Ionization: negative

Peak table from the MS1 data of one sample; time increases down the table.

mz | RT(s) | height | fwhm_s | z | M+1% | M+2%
126.905 | 480 | 2.0e5 | 288 | - | - | -
632.440 | 480 | 8.8e4 | 10 | 1 | 38 | 9
916.588 | 480 | 1.8e4 | 23 | - | - | -
732.365 | 480 | 1.3e4 | 7 | - | - | -
933.538 | 481 | 7.2e4 | 38 | 1 | 49 | -
1070.021 | 481 | 5.5e4 | 10 | 2 | 103 | -
655.376 | 481 | 1.7e4 | 8 | 1 | 39 | -
521.386 | 481 | 1.3e4 | 7 | 1 | 41 | -
1249.582 | 481 | 1.1e4 | 10 | - | - | -
369.338 | 483 | 2.2e5 | 10 | 1 | 25 | 4
1207.571 | 483 | 5.1e4 | 11 | 2 | 126 | -
810.495 | 483 | 4.5e4 | 61 | 1 | 52 | -
1228.576 | 483 | 4.3e4 | 10 | 2 | 119 | -
844.536 | 483 | 3.0e4 | 16 | 1 | 42 | -
874.521 | 483 | 2.6e4 | 23 | - | - | -
1060.006 | 483 | 2.4e4 | 6 | 2 | 111 | -
804.712 | 483 | 1.6e4 | 11 | 3 | 132 | -
722.445 | 483 | 1.6e4 | 16 | 1 | 51 | -
818.715 | 483 | 1.3e4 | 11 | 3 | 134 | -
699.008 | 483 | 1.2e4 | 8 | 3 | 128 | -
858.518 | 483 | 1.2e4 | 8 | - | - | -
838.527 | 485 | 1.2e5 | 28 | 1 | 49 | -
814.526 | 485 | 9.0e4 | 15 | 1 | 47 | -
794.500 | 485 | 7.8e4 | 21 | 1 | 50 | -
836.512 | 485 | 6.5e4 | 38 | 1 | 51 | -
812.510 | 485 | 6.0e4 | 38 | 1 | 47 | -
840.539 | 485 | 5.6e4 | 29 | 1 | 43 | -
796.515 | 485 | 5.5e4 | 34 | 1 | 41 | -
915.526 | 485 | 5.4e4 | 16 | 1 | 54 | -
861.645 | 485 | 4.1e4 | 15 | 1 | 66 | -
889.677 | 485 | 4.1e4 | 26 | - | - | -
818.510 | 485 | 3.5e4 | 23 | - | - | -
897.517 | 485 | 3.3e4 | 26 | - | - | -
798.530 | 485 | 3.2e4 | 29 | 1 | 51 | -
842.555 | 485 | 2.6e4 | 18 | 1 | 55 | -
442.398 | 485 | 2.6e4 | 6 | 1 | 32 | -
892.639 | 485 | 2.4e4 | 26 | - | - | -
826.681 | 485 | 2.4e4 | 43 | 1 | 54 | -
798.649 | 485 | 2.4e4 | 41 | 1 | 54 | -
792.485 | 485 | 2.3e4 | 40 | 1 | 60 | -
877.513 | 485 | 2.1e4 | 26 | 1 | 76 | 30
859.503 | 485 | 2.0e4 | 15 | - | - | -
1080.034 | 485 | 1.9e4 | 10 | 2 | 104 | -
770.499 | 485 | 1.8e4 | 31 | 1 | 72 | -
843.527 | 485 | 1.7e4 | 25 | - | - | -
829.511 | 485 | 1.7e4 | 68 | - | - | -
786.496 | 485 | 1.6e4 | 48 | - | - | -
872.565 | 485 | 1.6e4 | 20 | - | - | -
875.662 | 485 | 1.3e4 | 24 | 1 | 56 | -
678.415 | 485 | 1.1e4 | 10 | - | - | -
756.489 | 485 | 1.1e4 | 16 | - | - | -
898.515 | 486 | 7.7e4 | 13 | - | - | -
778.506 | 486 | 4.9e4 | 20 | - | - | -
824.546 | 486 | 4.0e4 | 25 | 1 | 46 | 25
440.376 | 486 | 3.0e4 | 6 | - | - | -
616.445 | 486 | 2.7e4 | 8 | - | - | -
861.517 | 486 | 2.4e4 | 18 | 1 | 86 | 46
808.480 | 486 | 2.3e4 | 60 | 1 | 76 | -
886.549 | 486 | 2.2e4 | 33 | - | - | -
782.501 | 486 | 2.1e4 | 15 | - | - | -
787.493 | 486 | 1.6e4 | 11 | - | - | -
781.494 | 486 | 1.2e4 | 24 | - | - | -
728.430 | 486 | 1.1e4 | 8 | - | - | -
762.497 | 486 | 1.1e4 | 8 | - | - | -
720.429 | 486 | 1.1e4 | 10 | - | - | -
337.312 | 488 | 8.1e4 | 8 | - | - | -
788.978 | 488 | 2.5e4 | 6 | - | - | -
460.348 | 489 | 1.9e5 | 10 | 1 | 28 | 10
930.423 | 489 | 7.7e4 | 10 | 3 | 139 | -
890.643 | 489 | 6.9e4 | 23 | 1 | 48 | -
1083.029 | 489 | 5.2e4 | 10 | 2 | 111 | -
1073.015 | 489 | 2.1e4 | 6 | 2 | 108 | -
864.625 | 489 | 1.8e4 | 16 | 1 | 46 | -
944.427 | 489 | 1.6e4 | 6 | 3 | 143 | -
470.386 | 489 | 1.6e4 | 8 | - | - | -
925.982 | 489 | 1.3e4 | 7 | - | - | -
890.571 | 489 | 1.3e4 | 10 | - | - | -
1218.586 | 489 | 1.2e4 | 10 | - | - | -
594.379 | 489 | 1.1e4 | 6 | - | - | -
756.518 | 489 | 1.1e4 | 18 | - | - | -
916.420 | 491 | 1.3e5 | 8 | 3 | 137 | -
490.358 | 491 | 9.1e4 | 7 | 1 | 30 | -
802.524 | 491 | 5.9e4 | 16 | 1 | 48 | -
902.416 | 491 | 4.3e4 | 10 | 3 | 127 | -
492.349 | 491 | 3.7e4 | 8 | - | - | -
862.613 | 491 | 3.0e4 | 20 | - | - | -
932.517 | 491 | 2.7e4 | 10 | - | - | -
927.096 | 491 | 2.4e4 | 7 | 3 | 133 | -
941.099 | 491 | 2.3e4 | 7 | 3 | 134 | -
707.680 | 491 | 2.2e4 | 8 | 3 | 100 | -
908.644 | 491 | 1.8e4 | 16 | 1 | 42 | -
774.492 | 491 | 1.8e4 | 18 | 1 | 55 | -
917.645 | 491 | 1.6e4 | 8 | - | - | -
783.506 | 491 | 1.4e4 | 18 | - | - | -
825.515 | 491 | 1.3e4 | 20 | - | - | -
734.443 | 491 | 1.2e4 | 16 | - | - | -
315.042 | 493 | 1.0e5 | 87 | 1 | 13 | -
800.511 | 493 | 8.4e4 | 13 | 1 | 47 | -
343.995 | 493 | 5.2e4 | 85 | 1 | 15 | -
870.552 | 493 | 3.8e4 | 15 | 1 | 54 | -
914.293 | 493 | 3.7e4 | 8 | 1 | 43 | -
873.517 | 493 | 3.5e4 | 21 | - | - | -
311.169 | 493 | 2.1e4 | 21 | - | - | -
325.185 | 493 | 2.1e4 | 21 | - | - | -
875.525 | 493 | 1.9e4 | 28 | - | - | -
339.201 | 493 | 1.7e4 | 23 | - | - | -
755.493 | 493 | 1.6e4 | 21 | - | - | -
784.506 | 493 | 1.3e4 | 11 | - | - | -
846.550 | 493 | 1.2e4 | 18 | - | - | -
754.504 | 493 | 1.1e4 | 16 | - | - | -
921.496 | 493 | 1.1e4 | 7 | - | - | -
736.459 | 493 | 1.0e4 | 13 | - | - | -
878.606 | 494 | 2.0e5 | 12 | 1 | 50 | -
876.592 | 494 | 1.5e5 | 8 | 1 | 52 | -
1056.023 | 494 | 5.6e4 | 8 | 2 | 107 | -
834.531 | 494 | 4.4e4 | 13 | - | - | -
925.543 | 494 | 3.7e4 | 12 | 1 | 53 | -
761.483 | 494 | 3.1e4 | 10 | 1 | 58 | -
923.531 | 494 | 2.7e4 | 13 | 1 | 63 | -
780.516 | 494 | 2.6e4 | 13 | 1 | 51 | -
847.395 | 494 | 2.4e4 | 8 | 3 | 132 | -
763.495 | 494 | 2.3e4 | 13 | 1 | 66 | 47
369.006 | 494 | 2.1e4 | 18 | - | - | -
819.510 | 494 | 2.1e4 | 34 | - | - | -
874.576 | 494 | 1.9e4 | 8 | - | - | -
943.540 | 494 | 1.5e4 | 36 | - | - | -
96.960 | 494 | 1.3e4 | 26 | - | - | -
938.489 | 496 | 8.5e4 | 12 | 2 | 93 | -
665.207 | 496 | 7.7e4 | 12 | 1 | 31 | -
897.614 | 496 | 3.0e4 | 15 | - | - | -
673.484 | 496 | 2.0e4 | 38 | 1 | 42 | -
1240.578 | 496 | 1.8e4 | 10 | 2 | 109 | -
863.492 | 496 | 1.8e4 | 7 | - | - | -
689.479 | 496 | 1.5e4 | 13 | - | - | -
851.582 | 496 | 1.4e4 | 21 | 1 | 68 | -
1093.545 | 496 | 1.2e4 | 7 | - | - | -
924.473 | 496 | 1.2e4 | 10 | - | - | -
1229.804 | 498 | 1.0e5 | 7 | 2 | 192 | -
839.491 | 498 | 9.3e4 | 8 | 1 | 57 | -
1231.690 | 498 | 3.7e4 | 8 | 1 | 33 | -
1210.677 | 498 | 3.5e4 | 7 | - | - | -
1231.358 | 498 | 3.4e4 | 7 | 1 | 44 | -
1230.393 | 498 | 3.4e4 | 8 | 3 | 183 | -
1231.399 | 498 | 3.3e4 | 8 | 2 | 83 | -
1231.736 | 498 | 3.2e4 | 8 | 1 | 43 | -
1230.510 | 498 | 3.0e4 | 8 | 3 | 144 | -
1210.720 | 498 | 2.8e4 | 7 | - | - | -
1229.851 | 498 | 2.8e4 | 7 | 2 | 144 | -
1231.488 | 498 | 2.6e4 | 7 | - | - | -
1234.081 | 498 | 2.5e4 | 7 | - | - | -
1237.583 | 498 | 2.5e4 | 10 | 2 | 116 | -
1232.024 | 498 | 2.4e4 | 7 | - | - | -
1232.234 | 498 | 2.3e4 | 7 | - | - | -
1211.000 | 498 | 2.2e4 | 7 | - | - | -
1229.934 | 498 | 2.0e4 | 7 | 2 | 173 | -
1229.893 | 498 | 2.0e4 | 7 | 3 | 340 | -
819.802 | 498 | 2.0e4 | 8 | - | - | -
805.799 | 498 | 1.9e4 | 7 | 3 | 76 | -
1219.574 | 498 | 1.7e4 | 8 | 2 | 117 | -
899.618 | 498 | 1.5e4 | 10 | - | - | -
579.206 | 498 | 1.4e4 | 7 | - | - | -
1210.841 | 498 | 1.4e4 | 7 | - | - | -
1229.977 | 498 | 1.4e4 | 7 | - | - | -
820.139 | 498 | 1.3e4 | 7 | - | - | -
1208.676 | 499 | 1.0e5 | 8 | 2 | 147 | -
454.392 | 499 | 9.8e4 | 7 | 1 | 28 | -
1208.797 | 499 | 9.7e4 | 5 | 2 | 194 | -
1208.725 | 499 | 6.2e4 | 8 | 2 | 106 | -
1072.035 | 499 | 5.4e4 | 22 | 2 | 103 | -
815.491 | 499 | 4.5e4 | 8 | 1 | 53 | -
1209.344 | 499 | 4.2e4 | 7 | 3 | 264 | -
1210.264 | 499 | 4.0e4 | 7 | - | - | -
805.542 | 499 | 3.9e4 | 7 | - | - | -
1209.847 | 499 | 3.8e4 | 7 | 3 | 154 | -
1209.888 | 499 | 3.4e4 | 7 | 3 | 178 | -
1209.428 | 499 | 3.3e4 | 7 | 2 | 122 | -
1209.385 | 499 | 3.2e4 | 7 | 3 | 196 | -
1216.577 | 499 | 3.0e4 | 8 | 2 | 124 | -
1210.385 | 499 | 3.0e4 | 7 | - | - | -
826.527 | 499 | 2.7e4 | 10 | 1 | 59 | -
1209.475 | 499 | 2.3e4 | 7 | - | - | -
701.515 | 499 | 2.2e4 | 36 | 1 | 48 | -
824.515 | 499 | 2.2e4 | 10 | - | - | -
1210.880 | 499 | 1.8e4 | 7 | - | - | -
927.545 | 499 | 1.7e4 | 25 | - | - | -
1210.759 | 499 | 1.6e4 | 7 | - | - | -
900.595 | 499 | 1.3e4 | 23 | - | - | -
605.186 | 499 | 1.0e4 | 15 | - | - | -
903.468 | 501 | 1.9e5 | 7 | 2 | 94 | -
332.099 | 501 | 1.2e5 | 53 | 1 | 15 | -
880.617 | 501 | 7.3e4 | 17 | - | - | -
734.501 | 501 | 5.2e4 | 8 | 1 | 46 | -
608.396 | 501 | 3.3e4 | 5 | - | - | -
325.312 | 501 | 1.9e4 | 12 | - | - | -
687.464 | 501 | 1.6e4 | 12 | - | - | -
1093.041 | 501 | 1.1e4 | 10 | - | - | -
722.356 | 503 | 9.9e4 | 8 | 3 | 114 | -
750.486 | 503 | 8.1e4 | 8 | 1 | 42 | -
1085.096 | 503 | 6.1e4 | 5 | - | - | -
1084.210 | 503 | 2.5e4 | 7 | - | - | -
